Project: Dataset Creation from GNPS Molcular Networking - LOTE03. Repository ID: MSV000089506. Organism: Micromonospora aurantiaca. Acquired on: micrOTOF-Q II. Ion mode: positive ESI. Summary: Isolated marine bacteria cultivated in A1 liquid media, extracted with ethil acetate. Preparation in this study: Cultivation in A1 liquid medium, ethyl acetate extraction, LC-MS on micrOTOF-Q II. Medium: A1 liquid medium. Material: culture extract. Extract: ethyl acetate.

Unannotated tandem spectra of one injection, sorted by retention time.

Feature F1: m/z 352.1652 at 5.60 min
* 94.0359[731]
* 119.0387[1718]
* 120.0564[454]
* 135.0628[474]
* 136.0637[7246]
* 137.0587[553]
* 138.0380[543]
* 268.0943[553]
* 289.0444[454]
* 311.0814[493]
* 330.2369[454]
* 336.1481[721]
* 350.1249[583]
* 352.1658[10000]

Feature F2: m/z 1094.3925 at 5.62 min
* 316.0479[583]
* 333.0593[1766]
* 467.1100[695]
* 468.1168[881]
* 573.1661[841]
* 574.1542[1215]
* 575.1631[10000]
* 576.1617[4001]
* 577.1802[727]
* 834.2757[2169]
* 835.2783[2671]
* 836.2932[966]
* 852.2789[1678]
* 853.2983[732]

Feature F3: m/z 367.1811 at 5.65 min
* 115.0955[1223]
* 130.0756[2812]
* 259.0315[1100]
* 259.0877[1002]
* 284.0738[1027]
* 322.1156[1736]
* 328.0534[1345]
* 331.1336[1492]
* 335.0611[1027]
* 337.1129[1174]
* 345.0665[1589]
* 365.1116[3105]
* 365.2669[1296]
* 367.1758[10000]

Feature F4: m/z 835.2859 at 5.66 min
* 315.0229[1176]
* 317.0667[1343]
* 333.0512[1865]
* 335.0652[1100]
* 356.0569[1437]
* 357.0632[2576]
* 375.0790[952]
* 398.1001[1288]
* 558.1484[914]
* 575.1644[6733]
* 576.1741[10000]
* 577.1700[4795]
* 578.1595[1399]
* 594.1731[1026]

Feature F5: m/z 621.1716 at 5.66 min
* 114.0706[638]
* 261.1211[938]
* 315.0384[1120]
* 316.0735[690]
* 317.0534[703]
* 333.0560[4453]
* 334.0485[1719]
* 356.0670[2123]
* 361.0515[10000]
* 362.0829[1315]
* 374.0832[1641]
* 402.0858[1120]
* 467.1995[664]
* 575.1683[2773]

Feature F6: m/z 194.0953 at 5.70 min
* 94.0468[1216]
* 95.0689[1246]
* 98.0578[2888]
* 105.0655[1277]
* 106.0668[1094]
* 107.0489[10000]
* 109.0833[1459]
* 116.0438[1094]
* 121.0716[1094]
* 131.0561[1216]
* 133.0799[1185]
* 135.1016[1642]
* 137.0944[1216]
* 138.0716[1216]

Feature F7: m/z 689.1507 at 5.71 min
* 118.0823[2295]
* 262.1188[2622]
* 313.1080[2350]
* 317.0059[3059]
* 333.0521[10000]
* 334.0621[2896]
* 334.1422[2788]
* 428.1854[2405]
* 429.0378[8086]
* 470.0795[3005]
* 509.2168[2240]
* 576.1746[3826]
* 598.1406[2788]
* 628.1462[2515]

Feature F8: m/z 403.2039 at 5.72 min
* 98.0514[619]
* 107.0456[901]
* 123.0775[888]
* 130.1511[1050]
* 286.1053[646]
* 302.1177[632]
* 317.0610[861]
* 333.0423[1938]
* 361.0649[1130]
* 373.1362[646]
* 385.1947[10000]
* 386.2001[2450]
* 387.1447[983]
* 403.1980[5020]

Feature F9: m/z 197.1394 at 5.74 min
* 94.0626[1475]
* 97.0636[1727]
* 98.0520[5225]
* 100.0761[10000]
* 101.0871[1141]
* 107.0581[1222]
* 110.0721[859]
* 112.0303[848]
* 112.1105[728]
* 124.1164[5850]
* 125.0722[909]
* 137.0774[1161]
* 141.1444[1626]
* 142.1498[839]

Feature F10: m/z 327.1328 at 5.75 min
* 91.0564[1611]
* 103.0460[1866]
* 107.0548[4087]
* 114.0872[1768]
* 117.0440[1041]
* 119.0523[1886]
* 120.0918[1532]
* 123.1134[1061]
* 280.1413[1179]
* 299.1360[2771]
* 309.1364[1473]
* 310.1580[1257]
* 325.1662[2063]
* 327.1318[10000]

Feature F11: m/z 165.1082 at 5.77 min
* 93.0763[2253]
* 94.0677[4788]
* 103.0530[4929]
* 104.0609[2888]
* 107.0586[3804]
* 119.0375[2183]
* 120.9811[1409]
* 121.0717[10000]
* 122.0969[1902]
* 124.0051[3027]
* 126.0457[2605]
* 131.0549[2113]
* 133.0787[2605]
* 135.0963[2817]

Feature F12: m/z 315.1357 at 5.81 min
* 98.0801[379]
* 102.0895[743]
* 108.0719[513]
* 110.0592[781]
* 255.0703[357]
* 270.1262[402]
* 280.0952[624]
* 282.1006[402]
* 284.1073[513]
* 298.1217[840]
* 298.2874[379]
* 299.1405[736]
* 313.1423[483]
* 315.1363[10000]

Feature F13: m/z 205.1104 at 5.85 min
* 91.0519[2788]
* 102.0471[521]
* 103.0544[8784]
* 104.0565[696]
* 105.0692[471]
* 106.0686[432]
* 114.0424[1884]
* 115.0534[718]
* 117.0576[471]
* 120.0835[10000]
* 121.0820[980]
* 130.0641[367]
* 131.0522[826]
* 132.0841[844]

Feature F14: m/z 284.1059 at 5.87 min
* 93.0468[2539]
* 98.0533[10000]
* 99.0606[4497]
* 103.0556[3490]
* 107.0560[3861]
* 118.0322[5501]
* 119.0911[2857]
* 130.0638[2698]
* 130.1598[3439]
* 169.0790[4708]
* 219.1824[2486]
* 265.0855[2592]
* 266.0981[4548]
* 282.1006[3755]

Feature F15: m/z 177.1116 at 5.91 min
* 94.0527[2184]
* 95.0640[2729]
* 102.0521[1536]
* 103.0578[5527]
* 104.0562[1024]
* 105.0715[2900]
* 106.0662[1092]
* 109.0504[1160]
* 117.0825[1024]
* 120.0850[1809]
* 129.0509[3105]
* 130.0697[10000]
* 131.0645[2115]
* 133.0688[1399]

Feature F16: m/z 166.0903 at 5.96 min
* 91.0520[2163]
* 92.0504[1971]
* 93.0611[2068]
* 94.0709[1875]
* 95.0553[2068]
* 103.0521[10000]
* 105.0695[5576]
* 106.0801[2356]
* 108.0782[2307]
* 121.0700[4614]
* 122.0648[2068]
* 123.0909[1779]
* 133.0808[1731]
* 147.0904[1827]

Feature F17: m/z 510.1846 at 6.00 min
* 261.1197[1805]
* 284.0538[2654]
* 296.0441[10000]
* 297.0411[2622]
* 304.1240[1586]
* 314.0595[3125]
* 315.0569[2009]
* 418.1605[1696]
* 446.1618[2905]
* 449.1184[4224]
* 464.1678[3154]
* 482.2026[7632]
* 483.2066[1837]
* 510.1797[7549]

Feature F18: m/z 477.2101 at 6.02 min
* 91.0535[7578]
* 113.0727[3064]
* 114.0665[2424]
* 120.0830[9766]
* 249.1230[1986]
* 251.1371[2593]
* 265.1401[2524]
* 272.0844[2357]
* 279.0804[2795]
* 281.0754[6396]
* 294.1053[2323]
* 299.0954[10000]
* 317.1063[2627]
* 335.1286[1953]

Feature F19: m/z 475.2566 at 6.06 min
* 91.0502[10000]
* 94.0677[1477]
* 98.0637[1813]
* 103.0462[2188]
* 105.0686[1477]
* 113.0655[2131]
* 120.0801[6094]
* 146.0641[1514]
* 155.0563[2224]
* 249.1200[4263]
* 281.0825[2000]
* 290.1468[1757]
* 299.0895[3906]
* 322.1219[1813]

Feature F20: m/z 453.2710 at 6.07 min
* 96.0595[1720]
* 98.0560[3848]
* 109.0810[3206]
* 113.0740[10000]
* 114.0549[4695]
* 118.0821[1720]
* 136.1113[3731]
* 153.1427[2828]
* 227.1450[4782]
* 257.1005[1807]
* 320.2162[1924]
* 361.2047[2477]
* 438.2181[1836]
* 451.2125[2566]

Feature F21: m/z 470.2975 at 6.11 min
* 124.1238[1881]
* 130.0657[5205]
* 257.0941[1693]
* 271.0945[5518]
* 272.1008[4138]
* 274.1214[10000]
* 275.1165[3135]
* 291.2672[3699]
* 293.1496[2163]
* 294.0853[3635]
* 305.0967[1912]
* 435.5303[1693]
* 453.2123[3010]
* 468.1920[3386]

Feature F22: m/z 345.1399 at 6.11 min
* 105.0363[847]
* 119.0437[654]
* 122.0715[1854]
* 123.0640[815]
* 124.0891[525]
* 225.9899[568]
* 283.1849[1296]
* 303.1587[515]
* 309.1265[771]
* 311.1181[665]
* 327.1995[10000]
* 328.1654[1211]
* 343.1557[1415]
* 345.1392[6270]

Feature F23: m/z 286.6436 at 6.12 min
* 95.0541[2168]
* 97.0505[2103]
* 105.0489[2072]
* 110.0583[10000]
* 161.0936[1780]
* 202.9187[1619]
* 268.0838[1619]
* 269.1000[3042]
* 269.1853[1715]
* 270.1168[1909]
* 271.1624[1619]
* 272.0960[1683]
* 273.1288[1813]
* 285.1432[5015]

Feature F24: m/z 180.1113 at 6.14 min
* 91.0518[1769]
* 93.0680[1315]
* 102.0452[403]
* 103.0548[3716]
* 104.0576[373]
* 121.0675[10000]
* 122.0694[2142]

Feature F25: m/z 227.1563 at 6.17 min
* 95.0750[1033]
* 96.0733[1481]
* 97.0541[965]
* 98.0486[1848]
* 99.0401[1467]
* 103.0574[5352]
* 114.0633[4360]
* 115.0827[1658]
* 121.0627[10000]
* 122.0687[992]
* 126.0480[978]
* 136.1166[2473]
* 144.0737[978]
* 153.0817[1182]

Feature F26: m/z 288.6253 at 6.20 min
* 93.0639[607]
* 98.0491[462]
* 103.0447[680]
* 107.0601[471]
* 110.0606[10000]
* 111.0609[1360]
* 112.0414[481]
* 117.0649[471]
* 130.0688[544]
* 143.0798[880]
* 269.1268[3054]
* 270.1277[598]
* 272.1451[1079]
* 274.1257[1179]

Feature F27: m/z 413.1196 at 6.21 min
* 103.0535[2335]
* 107.0426[3474]
* 121.0691[5088]
* 122.0647[2395]
* 285.1787[2455]
* 289.1429[2515]
* 334.1613[3953]
* 348.1326[2576]
* 368.2047[2395]
* 393.1591[2515]
* 394.1466[2815]
* 411.1529[10000]
* 411.3631[3113]
* 413.1229[7065]

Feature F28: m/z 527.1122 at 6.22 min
* 121.0678[2935]
* 130.0686[2147]
* 288.1083[1658]
* 328.1457[3479]
* 346.1068[2854]
* 347.1218[3044]
* 348.0197[10000]
* 348.1711[2010]
* 349.0337[3369]
* 349.1718[4294]
* 389.0397[1984]
* 390.0377[1930]
* 392.1258[2610]
* 413.1130[2039]

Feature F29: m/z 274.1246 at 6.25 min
* 95.0570[396]
* 96.0425[10000]
* 97.0448[1149]
* 102.0505[332]
* 103.0602[1392]
* 110.0567[348]
* 115.0506[971]
* 130.0707[3535]
* 131.0686[656]
* 132.0513[323]
* 195.0858[356]
* 255.1013[1076]
* 257.1159[356]
* 272.1188[736]

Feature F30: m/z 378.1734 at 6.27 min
* 91.0516[2598]
* 93.0665[2316]
* 95.0815[1627]
* 103.0497[2426]
* 111.0812[1096]
* 121.0657[10000]
* 138.0979[1705]
* 139.0808[4695]
* 156.1112[1143]
* 262.1274[767]
* 282.9439[767]
* 360.0867[1049]
* 376.2014[2832]
* 378.1783[2942]
